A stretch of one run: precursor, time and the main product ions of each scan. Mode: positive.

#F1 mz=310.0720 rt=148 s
productMz: [136.062, 137.066, 180.088]
y: [999, 53, 122]

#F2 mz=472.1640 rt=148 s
productMz: [109.029, 119.037, 136.062, 137.063, 180.097, 250.976, 268.093, 268.109, 269.104, 298.110, 304.104, 322.114, 340.125, 341.113, 341.128, 342.132, 472.163]
y: [24, 36, 999, 91, 23, 21, 32, 77, 34, 25, 27, 63, 423, 24, 81, 23, 137]

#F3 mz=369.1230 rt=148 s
productMz: [111.043, 121.064, 123.043, 130.053, 165.053, 167.071, 178.088, 185.082, 195.098, 211.142, 213.095, 233.080, 235.103, 237.111, 238.091, 240.088, 250.099, 251.097, 252.065, 256.066, 260.164, 263.088, 264.007, 267.110, 269.107, 307.117, 312.028, 322.122, 323.164, 333.131, 350.110, 351.132, 351.151, 352.112, 352.137, 353.171]
y: [122, 124, 130, 168, 188, 154, 125, 129, 999, 267, 220, 120, 161, 299, 221, 122, 137, 124, 217, 144, 139, 223, 132, 205, 165, 160, 129, 139, 335, 254, 120, 304, 295, 146, 141, 134]

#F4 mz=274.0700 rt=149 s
productMz: [130.014, 158.976, 158.991, 161.041, 170.982, 171.017, 175.042, 191.036, 192.044, 196.020, 208.095, 213.896, 214.029, 215.018, 216.017, 218.001, 228.121, 230.078, 231.977, 233.041, 233.994, 234.036, 235.018, 236.010, 237.041, 238.113, 248.094, 255.084, 256.041, 256.063, 256.093, 257.042, 257.060, 258.076, 259.061, 260.088]
y: [133, 250, 528, 131, 195, 211, 153, 999, 186, 136, 170, 147, 714, 264, 132, 670, 150, 435, 139, 228, 173, 283, 418, 882, 160, 136, 303, 135, 560, 160, 268, 249, 153, 196, 147, 194]

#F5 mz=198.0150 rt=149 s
productMz: [60.987, 78.995, 84.045, 96.037, 100.005, 101.020, 106.991, 116.054, 116.978, 121.030, 128.056, 130.995, 138.965, 140.950, 140.978, 141.957, 152.074, 154.043, 156.023, 156.052, 157.007, 158.000, 158.980, 159.026, 160.053, 165.044, 172.043, 174.055, 180.023, 180.063, 180.139, 181.064, 182.016, 182.042, 183.018]
y: [98, 131, 171, 91, 98, 143, 408, 134, 792, 101, 91, 93, 149, 216, 320, 182, 108, 133, 124, 154, 314, 411, 999, 116, 91, 136, 174, 713, 164, 335, 108, 149, 151, 156, 88]

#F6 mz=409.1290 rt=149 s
productMz: [84.086, 136.056, 142.049, 152.053, 166.073, 169.050, 207.991, 217.052, 236.109, 236.121, 245.119, 255.006, 265.032, 276.134, 278.122, 278.137, 280.024, 280.139, 298.084, 305.031, 318.105, 323.167, 327.210, 333.788, 345.018, 345.041, 349.058, 350.015, 352.118, 365.006, 368.230, 369.154, 369.236, 377.116, 391.145, 409.123]
y: [323, 232, 345, 164, 999, 360, 147, 135, 338, 191, 140, 138, 130, 356, 258, 193, 246, 198, 200, 135, 164, 180, 178, 133, 210, 152, 186, 129, 225, 181, 171, 157, 130, 130, 166, 180]

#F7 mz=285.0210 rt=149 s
productMz: [86.096, 105.067, 129.067, 175.976, 182.051, 186.078, 193.990, 200.155, 201.035, 201.976, 202.963, 202.974, 202.988, 203.976, 206.987, 223.061, 225.042, 226.076, 241.074, 242.079, 242.137, 243.007, 243.056, 243.989, 246.058, 247.043, 248.022, 267.059, 267.104, 268.020, 268.060, 268.073, 268.967, 269.060, 269.077, 270.054]
y: [239, 113, 115, 220, 96, 104, 93, 88, 99, 78, 128, 262, 82, 304, 78, 127, 94, 82, 747, 215, 82, 101, 167, 197, 84, 237, 213, 999, 116, 122, 259, 94, 100, 79, 111, 157]

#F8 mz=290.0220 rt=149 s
productMz: [136.039, 136.062, 155.063, 168.068, 176.080, 178.054, 190.049, 194.076, 203.973, 206.044, 206.080, 207.029, 207.995, 208.098, 209.106, 218.044, 226.101, 226.115, 227.113, 233.909, 234.075, 235.083, 245.041, 246.078, 247.152, 251.068, 251.986, 254.069, 259.102, 262.073, 263.070, 272.060, 273.037, 274.064, 275.055, 276.074]
y: [117, 369, 129, 129, 117, 213, 130, 125, 159, 415, 339, 220, 290, 733, 276, 221, 306, 382, 303, 176, 430, 136, 111, 276, 153, 108, 110, 105, 281, 999, 153, 304, 106, 133, 194, 105]

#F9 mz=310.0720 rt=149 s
productMz: [136.062, 137.061, 137.069, 180.088, 275.052]
y: [999, 81, 36, 174, 23]

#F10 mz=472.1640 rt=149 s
productMz: [119.033, 136.062, 137.063, 165.045, 178.072, 179.083, 183.030, 187.065, 201.034, 201.116, 219.025, 236.165, 245.113, 259.038, 268.110, 293.059, 295.996, 296.096, 296.147, 298.115, 312.171, 314.027, 322.108, 338.019, 340.082, 340.125, 340.168, 341.128, 342.116, 349.134, 360.151, 367.067, 372.063, 441.186, 454.106, 472.164]
y: [37, 999, 64, 24, 44, 28, 30, 29, 33, 52, 29, 55, 41, 29, 71, 30, 38, 40, 28, 124, 51, 36, 90, 26, 25, 877, 27, 136, 53, 33, 24, 27, 40, 36, 54, 94]

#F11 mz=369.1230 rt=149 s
productMz: [81.035, 120.082, 126.063, 130.050, 149.034, 162.082, 167.076, 173.059, 195.104, 205.019, 210.994, 212.043, 213.087, 221.047, 226.063, 226.962, 228.036, 228.050, 235.086, 237.103, 237.116, 238.101, 252.090, 254.045, 256.082, 267.058, 304.025, 307.036, 324.046, 326.187, 331.012, 351.067, 351.148, 352.137, 354.088, 355.092]
y: [400, 568, 690, 470, 668, 626, 417, 377, 520, 459, 892, 348, 613, 365, 999, 336, 556, 417, 525, 618, 456, 603, 475, 957, 796, 336, 371, 359, 358, 537, 533, 406, 664, 429, 481, 402]

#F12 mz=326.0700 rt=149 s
productMz: [125.065, 135.031, 152.057, 153.063, 164.070, 172.059, 180.028, 188.070, 201.995, 202.133, 223.910, 235.087, 239.071, 242.049, 265.120, 267.116, 284.085, 285.081, 287.032, 287.124, 311.088, 312.144]
y: [25, 101, 999, 78, 68, 38, 21, 20, 20, 21, 31, 46, 33, 25, 21, 82, 20, 42, 21, 23, 26, 24]

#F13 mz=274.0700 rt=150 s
productMz: [114.999, 127.036, 133.007, 140.954, 144.021, 158.986, 161.040, 162.033, 165.962, 166.042, 172.018, 184.071, 184.088, 191.033, 193.109, 205.025, 212.087, 213.090, 224.073, 227.058, 230.096, 231.095, 233.026, 234.918, 234.987, 235.023, 245.070, 248.102, 255.094, 256.034, 256.044, 256.064, 256.124, 258.078, 259.091, 260.077]
y: [73, 60, 88, 86, 68, 224, 77, 69, 63, 52, 76, 82, 53, 359, 50, 63, 942, 150, 58, 67, 999, 199, 64, 56, 86, 115, 94, 94, 98, 89, 52, 55, 171, 96, 75, 53]

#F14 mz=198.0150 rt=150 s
productMz: [72.986, 79.000, 86.987, 96.959, 106.993, 113.017, 113.107, 114.998, 116.976, 117.976, 126.044, 127.038, 130.993, 140.976, 141.075, 142.079, 152.068, 155.036, 156.033, 156.045, 156.967, 157.011, 158.004, 158.989, 159.023, 159.066, 161.052, 170.142, 174.055, 179.079, 180.038, 180.069, 181.002, 181.015, 183.070, 185.077]
y: [101, 112, 39, 66, 241, 51, 43, 275, 912, 49, 107, 46, 168, 146, 42, 39, 63, 54, 43, 68, 45, 132, 409, 999, 66, 47, 42, 40, 58, 49, 38, 71, 46, 151, 42, 141]

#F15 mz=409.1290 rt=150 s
productMz: [114.057, 121.086, 128.963, 136.075, 137.021, 149.048, 166.073, 167.076, 169.048, 170.087, 174.078, 201.007, 216.083, 217.092, 243.002, 244.079, 245.084, 246.093, 246.123, 249.038, 266.075, 266.110, 278.115, 316.025, 321.019, 328.967, 348.077, 349.009, 359.120, 369.265, 370.002, 371.033, 373.133, 377.115, 382.139, 391.138]
y: [69, 26, 22, 25, 35, 134, 999, 74, 128, 28, 56, 34, 38, 33, 25, 42, 44, 30, 28, 31, 31, 29, 29, 30, 31, 35, 24, 24, 24, 39, 22, 41, 48, 36, 43, 95]

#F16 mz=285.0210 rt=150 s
productMz: [130.046, 130.060, 169.094, 170.029, 197.081, 199.107, 201.003, 208.075, 209.084, 216.087, 218.117, 230.094, 239.029, 239.048, 239.062, 240.075, 240.089, 240.981, 241.077, 241.121, 242.051, 242.076, 242.994, 244.028, 244.079, 246.978, 247.026, 247.978, 252.084, 267.067, 267.096, 268.079, 268.134, 269.026, 269.080, 270.099]
y: [79, 121, 126, 80, 86, 117, 83, 86, 94, 95, 89, 183, 101, 90, 161, 97, 102, 103, 999, 89, 117, 233, 82, 83, 85, 105, 142, 88, 79, 105, 86, 84, 80, 95, 110, 123]

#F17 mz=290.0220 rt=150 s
productMz: [110.059, 136.066, 140.079, 144.053, 145.004, 153.046, 163.042, 164.068, 168.061, 184.060, 186.039, 206.040, 207.029, 212.031, 212.091, 216.068, 217.098, 218.083, 218.097, 219.042, 226.108, 230.098, 234.074, 234.085, 235.034, 235.087, 245.060, 246.073, 246.099, 248.061, 259.114, 262.072, 264.060, 273.039, 274.047, 275.057]
y: [319, 181, 202, 253, 293, 229, 202, 187, 256, 349, 445, 725, 577, 224, 269, 290, 244, 209, 252, 195, 208, 280, 710, 253, 216, 386, 297, 307, 765, 180, 258, 999, 303, 393, 272, 258]

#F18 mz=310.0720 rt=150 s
productMz: [119.036, 136.062, 137.061, 140.072, 152.052, 152.063, 153.061, 154.123, 155.120, 162.078, 164.105, 180.089, 181.088, 192.075, 209.081, 218.080, 225.030, 227.049, 238.048, 265.030, 270.055, 271.035, 272.038, 274.072, 275.049, 292.080, 292.153, 293.021]
y: [29, 999, 134, 21, 21, 41, 22, 31, 24, 31, 21, 300, 40, 21, 30, 21, 83, 26, 40, 21, 25, 96, 24, 34, 31, 41, 40, 26]

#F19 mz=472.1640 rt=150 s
productMz: [136.063, 137.066, 152.060, 178.073, 181.035, 197.016, 199.012, 200.058, 221.007, 225.042, 228.923, 230.094, 243.055, 264.078, 268.103, 298.113, 305.127, 322.128, 332.062, 340.125, 341.127, 342.129, 346.952, 351.074, 351.093, 381.056, 388.935, 389.135, 394.052, 395.050, 412.167, 414.082, 426.092, 429.129, 430.128, 472.168]
y: [961, 86, 141, 153, 80, 102, 107, 112, 136, 128, 98, 214, 114, 163, 120, 132, 122, 109, 122, 999, 426, 103, 211, 114, 82, 103, 203, 85, 82, 98, 86, 86, 112, 93, 87, 396]

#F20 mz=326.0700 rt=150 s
productMz: [138.067, 152.056, 165.070, 170.064, 184.067, 200.986, 217.029, 218.120, 225.111, 228.089, 235.093, 236.988, 238.159, 240.025, 240.079, 248.041, 267.114, 268.121, 268.142, 269.169, 274.035, 280.031, 284.080, 284.294, 285.071, 285.118, 286.158, 291.062, 308.064, 308.096, 310.096, 311.078, 311.166, 312.110, 312.140, 312.155]
y: [240, 999, 156, 163, 545, 140, 236, 128, 253, 169, 204, 171, 195, 163, 140, 221, 650, 151, 163, 131, 213, 143, 146, 218, 198, 162, 384, 364, 128, 195, 133, 189, 180, 296, 161, 247]

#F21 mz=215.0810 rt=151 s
productMz: [74.062, 101.061, 118.058, 126.071, 132.029, 141.014, 143.025, 144.083, 145.066, 145.075, 155.003, 155.970, 156.007, 160.107, 168.007, 169.019, 170.024, 170.120, 171.115, 172.999, 173.012, 173.034, 174.027, 175.107, 176.008, 183.026, 184.061, 186.085, 196.055, 197.011, 197.029, 197.090, 197.986, 198.023, 198.058, 201.045]
y: [100, 146, 76, 91, 69, 137, 56, 81, 115, 87, 999, 64, 83, 159, 124, 74, 179, 124, 63, 80, 246, 59, 70, 83, 88, 100, 68, 446, 273, 120, 99, 61, 64, 102, 66, 120]

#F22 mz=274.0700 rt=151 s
productMz: [98.999, 117.052, 130.008, 135.020, 144.022, 144.058, 173.085, 182.066, 184.084, 188.038, 191.034, 193.964, 193.984, 194.077, 201.052, 201.081, 212.086, 213.095, 215.059, 230.096, 234.995, 235.024, 236.944, 238.062, 238.078, 240.079, 246.109, 248.109, 255.088, 256.037, 256.087, 258.076, 258.103, 259.069, 259.115, 274.070]
y: [45, 48, 69, 67, 125, 85, 46, 53, 48, 49, 270, 85, 49, 93, 52, 121, 943, 58, 53, 999, 99, 69, 61, 52, 73, 141, 52, 172, 142, 73, 113, 57, 127, 50, 94, 179]

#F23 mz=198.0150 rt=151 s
productMz: [72.990, 88.982, 97.970, 106.993, 113.017, 114.010, 114.986, 114.998, 116.976, 120.962, 123.010, 130.992, 139.058, 142.043, 143.075, 155.036, 155.970, 157.005, 158.004, 158.986, 159.009, 159.022, 160.018, 160.046, 166.077, 174.052, 175.017, 180.031, 180.057, 181.011, 181.033, 181.064, 182.016, 182.071, 183.018]
y: [135, 87, 204, 328, 273, 91, 135, 97, 817, 92, 99, 243, 133, 92, 188, 96, 273, 756, 521, 629, 85, 121, 190, 113, 87, 144, 91, 117, 94, 999, 106, 85, 156, 495, 142]

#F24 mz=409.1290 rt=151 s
productMz: [114.055, 137.019, 166.071, 167.076, 169.046, 174.073, 184.070, 202.124, 225.041, 226.059, 230.098, 236.112, 246.103, 248.062, 248.106, 253.103, 262.121, 278.113, 278.128, 279.055, 280.119, 281.173, 311.112, 311.135, 313.956, 321.007, 327.213, 345.012, 352.181, 353.132, 362.143, 363.072, 364.145, 377.127, 379.195, 391.120]
y: [78, 145, 999, 59, 145, 104, 61, 56, 79, 191, 260, 61, 59, 119, 72, 86, 85, 222, 110, 58, 90, 89, 92, 61, 102, 110, 72, 109, 66, 59, 64, 67, 67, 52, 57, 77]

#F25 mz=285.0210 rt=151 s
productMz: [94.070, 102.953, 158.010, 160.076, 182.993, 185.129, 197.012, 197.075, 200.038, 201.013, 203.014, 204.017, 215.021, 224.051, 224.123, 225.121, 226.063, 226.117, 228.080, 238.045, 238.070, 239.061, 241.078, 242.041, 242.082, 243.050, 243.068, 243.129, 243.992, 246.044, 249.018, 251.061, 266.095, 267.052, 268.065, 271.066]
y: [192, 189, 147, 155, 189, 150, 442, 156, 275, 340, 140, 217, 329, 181, 161, 364, 159, 161, 505, 181, 169, 361, 999, 156, 257, 400, 277, 166, 157, 378, 203, 150, 520, 214, 177, 260]

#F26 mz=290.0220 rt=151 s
productMz: [83.014, 136.063, 154.992, 160.045, 166.951, 170.056, 173.073, 179.030, 185.059, 189.013, 190.043, 202.107, 206.042, 207.974, 208.998, 211.030, 228.082, 230.096, 234.079, 244.060, 245.038, 252.052, 256.073, 259.104, 261.045, 262.062, 262.077, 263.048, 263.072, 264.055, 272.056, 272.083, 272.101, 273.112, 274.130, 275.052]
y: [121, 208, 137, 181, 141, 148, 233, 117, 221, 146, 176, 141, 999, 127, 139, 203, 170, 274, 426, 126, 258, 166, 119, 164, 133, 174, 403, 210, 270, 124, 360, 128, 159, 138, 115, 238]

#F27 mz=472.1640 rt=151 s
productMz: [115.042, 132.033, 136.062, 175.058, 178.070, 187.012, 195.971, 197.020, 225.015, 226.976, 228.080, 228.974, 238.979, 246.098, 248.106, 253.038, 268.103, 274.016, 298.113, 304.097, 305.112, 306.100, 316.088, 322.110, 327.122, 328.109, 340.126, 340.269, 341.009, 341.129, 342.110, 372.036, 392.119, 413.146, 425.148, 454.078]
y: [64, 27, 374, 32, 57, 29, 37, 45, 29, 51, 35, 28, 47, 43, 30, 26, 39, 27, 34, 39, 26, 41, 43, 124, 67, 62, 999, 26, 28, 152, 28, 51, 26, 43, 41, 29]

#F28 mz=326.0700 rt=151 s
productMz: [83.043, 95.048, 147.022, 150.983, 152.059, 157.007, 161.036, 182.005, 182.043, 187.012, 189.031, 195.929, 197.017, 198.031, 199.056, 202.854, 215.030, 217.030, 217.114, 240.097, 246.853, 247.992, 253.046, 256.131, 265.099, 267.053, 280.048, 282.069, 282.089, 285.077, 287.017, 292.062, 308.094, 308.117, 309.066, 312.143]
y: [264, 320, 358, 264, 999, 477, 332, 311, 290, 320, 707, 296, 462, 322, 304, 312, 560, 277, 407, 364, 382, 259, 288, 430, 331, 576, 316, 326, 491, 301, 312, 268, 313, 414, 304, 318]

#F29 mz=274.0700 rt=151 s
productMz: [143.972, 155.066, 156.056, 157.001, 163.078, 166.049, 185.084, 189.031, 190.048, 191.019, 191.040, 193.967, 193.987, 194.978, 207.023, 207.928, 212.087, 214.077, 228.088, 230.097, 232.080, 234.016, 234.996, 235.018, 236.049, 237.033, 237.049, 245.042, 246.072, 247.065, 248.096, 249.058, 255.081, 257.058, 258.090, 260.174]
y: [237, 283, 250, 666, 969, 317, 337, 233, 555, 245, 617, 345, 741, 295, 287, 341, 999, 262, 464, 970, 442, 312, 427, 960, 568, 374, 345, 411, 316, 337, 237, 283, 296, 355, 508, 271]

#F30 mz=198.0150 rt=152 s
productMz: [97.968, 106.990, 110.989, 113.018, 114.995, 115.035, 116.973, 116.983, 117.981, 120.006, 129.022, 136.075, 142.992, 143.073, 151.060, 153.019, 155.974, 156.080, 157.007, 157.045, 158.004, 158.067, 158.194, 158.990, 159.021, 160.019, 178.006, 180.110, 181.013, 182.032, 185.045]
y: [107, 373, 148, 307, 304, 207, 388, 199, 115, 162, 341, 125, 96, 138, 109, 122, 168, 239, 999, 297, 397, 135, 201, 96, 326, 268, 237, 122, 441, 153, 98]

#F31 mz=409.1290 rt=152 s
productMz: [136.070, 136.081, 153.050, 166.072, 166.085, 167.076, 201.118, 212.974, 220.044, 223.079, 246.009, 249.166, 262.104, 264.048, 270.958, 278.123, 280.117, 286.090, 292.078, 293.068, 294.128, 296.126, 297.106, 315.136, 321.017, 327.228, 329.983, 332.080, 340.123, 346.129, 349.143, 364.076, 369.001, 379.184, 390.117, 394.144]
y: [774, 695, 217, 516, 216, 272, 287, 250, 214, 257, 217, 408, 271, 328, 357, 999, 237, 699, 571, 220, 234, 334, 711, 260, 538, 237, 334, 255, 550, 341, 267, 317, 312, 290, 284, 487]

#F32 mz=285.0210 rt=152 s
productMz: [88.084, 132.006, 155.025, 157.006, 175.018, 185.042, 187.050, 194.034, 197.011, 197.072, 198.039, 209.008, 211.060, 212.114, 226.026, 228.084, 230.100, 240.062, 240.123, 243.039, 243.071, 246.092, 246.996, 248.048, 249.018, 251.067, 252.120, 262.069, 266.072, 266.095, 267.061, 268.064, 269.033, 269.059, 270.054, 270.087]
y: [147, 265, 239, 184, 194, 184, 246, 160, 619, 202, 166, 155, 271, 181, 206, 301, 162, 228, 228, 248, 214, 212, 184, 170, 303, 170, 162, 212, 201, 287, 462, 999, 225, 461, 200, 172]

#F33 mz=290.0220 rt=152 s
productMz: [83.013, 123.041, 136.060, 150.055, 151.039, 178.053, 179.038, 188.031, 206.045, 206.082, 207.029, 207.051, 208.050, 212.004, 216.064, 217.048, 234.038, 234.076, 235.064, 244.062, 245.045, 246.077, 247.060, 253.026, 259.111, 262.071, 263.054, 263.077, 264.051, 272.055, 272.104, 273.039, 273.061]
y: [29, 25, 21, 30, 34, 42, 22, 37, 999, 40, 171, 135, 36, 21, 58, 66, 37, 124, 92, 162, 105, 22, 23, 29, 104, 147, 96, 21, 29, 243, 28, 66, 67]

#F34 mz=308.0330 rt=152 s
productMz: [136.062, 178.054, 180.088, 190.050, 191.035, 206.045, 207.028, 207.045, 207.057, 208.043, 210.077, 216.064, 217.052, 234.073, 235.057, 244.060, 245.044, 245.064, 262.072, 263.055, 272.055, 273.042, 274.070, 275.053, 290.066, 291.051, 291.072, 292.056, 292.077, 292.155]
y: [283, 25, 36, 22, 21, 410, 80, 32, 30, 25, 30, 31, 37, 28, 33, 71, 50, 25, 69, 74, 114, 63, 23, 28, 999, 192, 137, 74, 21, 40]

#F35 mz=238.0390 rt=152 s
productMz: [112.031, 135.035, 151.038, 152.055, 153.053, 154.996, 155.026, 164.072, 170.990, 174.057, 176.102, 177.053, 178.061, 178.072, 183.023, 192.088, 194.066, 195.067, 195.991, 196.016, 197.004, 197.036, 198.034, 199.023, 201.033, 202.068, 204.125, 210.114, 220.056, 220.083, 221.085, 222.074, 223.015, 223.027, 223.052, 224.045]
y: [32, 57, 62, 63, 92, 31, 45, 90, 26, 25, 34, 34, 26, 51, 84, 98, 102, 40, 75, 49, 50, 167, 86, 100, 84, 36, 36, 26, 31, 999, 102, 29, 46, 47, 34, 33]

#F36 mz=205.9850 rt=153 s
productMz: [83.016, 84.956, 123.044, 132.044, 145.069, 148.085, 150.055, 151.036, 160.037, 160.075, 161.094, 162.055, 164.072, 165.009, 168.009, 168.033, 169.037, 170.036, 178.044, 178.054, 179.033, 183.022, 188.038, 188.052, 188.076, 189.018, 189.049, 190.036, 190.056, 191.030]
y: [511, 153, 485, 231, 139, 250, 765, 410, 434, 197, 124, 553, 194, 999, 180, 163, 303, 139, 288, 309, 274, 228, 283, 144, 247, 154, 173, 154, 283, 815]

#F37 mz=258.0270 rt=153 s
productMz: [95.035, 123.114, 133.001, 160.056, 167.054, 172.006, 177.062, 178.927, 186.071, 194.078, 195.081, 203.047, 215.059, 217.991, 220.997, 234.078, 239.025, 239.087, 240.067, 240.083, 240.126, 241.022, 241.062, 243.052, 243.119, 244.060, 246.016, 249.053]
y: [26, 20, 48, 27, 116, 46, 27, 21, 25, 999, 113, 31, 36, 31, 32, 108, 39, 62, 49, 126, 32, 30, 28, 28, 24, 68, 21, 21]

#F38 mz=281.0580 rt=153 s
productMz: [119.034, 120.065, 136.062, 137.067, 162.041, 163.045, 202.048, 243.055, 264.086, 265.090]
y: [105, 34, 942, 45, 999, 70, 22, 20, 502, 50]

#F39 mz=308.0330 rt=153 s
productMz: [136.062, 137.063, 154.123, 175.063, 180.087, 190.051, 191.066, 205.097, 206.045, 207.028, 207.048, 210.075, 234.077, 235.057, 244.059, 245.044, 262.069, 263.051, 270.052, 271.051, 272.055, 273.051, 290.066, 291.059, 292.052, 292.079, 292.148]
y: [921, 75, 36, 47, 39, 22, 35, 28, 330, 54, 64, 35, 35, 23, 81, 51, 56, 40, 46, 133, 138, 49, 999, 336, 54, 22, 36]

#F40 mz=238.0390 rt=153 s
productMz: [113.960, 142.048, 146.060, 149.071, 150.970, 152.053, 155.025, 161.061, 169.042, 176.094, 177.002, 177.036, 177.086, 178.992, 180.032, 182.027, 183.932, 191.060, 195.020, 195.955, 195.996, 196.055, 197.043, 197.073, 198.035, 199.009, 199.024, 211.066, 219.017, 220.057, 220.071, 220.084, 221.002, 221.042, 223.032, 224.034]
y: [161, 497, 212, 323, 194, 329, 226, 132, 236, 171, 310, 132, 371, 126, 174, 129, 152, 268, 220, 136, 294, 124, 489, 221, 238, 199, 567, 229, 639, 253, 539, 999, 129, 212, 474, 404]

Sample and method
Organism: Lecanicillium psalliotae
Instrument: Xevo TQ MS
Study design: Pure cultures of the hyperparasitic fungus Lecanicillium psalliotae were grown on different solid substrates (oats, brown rice, white rice, coffee) to compare their metabolite profiles. Runs include blanks and a pooled QC.
Strain: H35
Medium: oats
Title: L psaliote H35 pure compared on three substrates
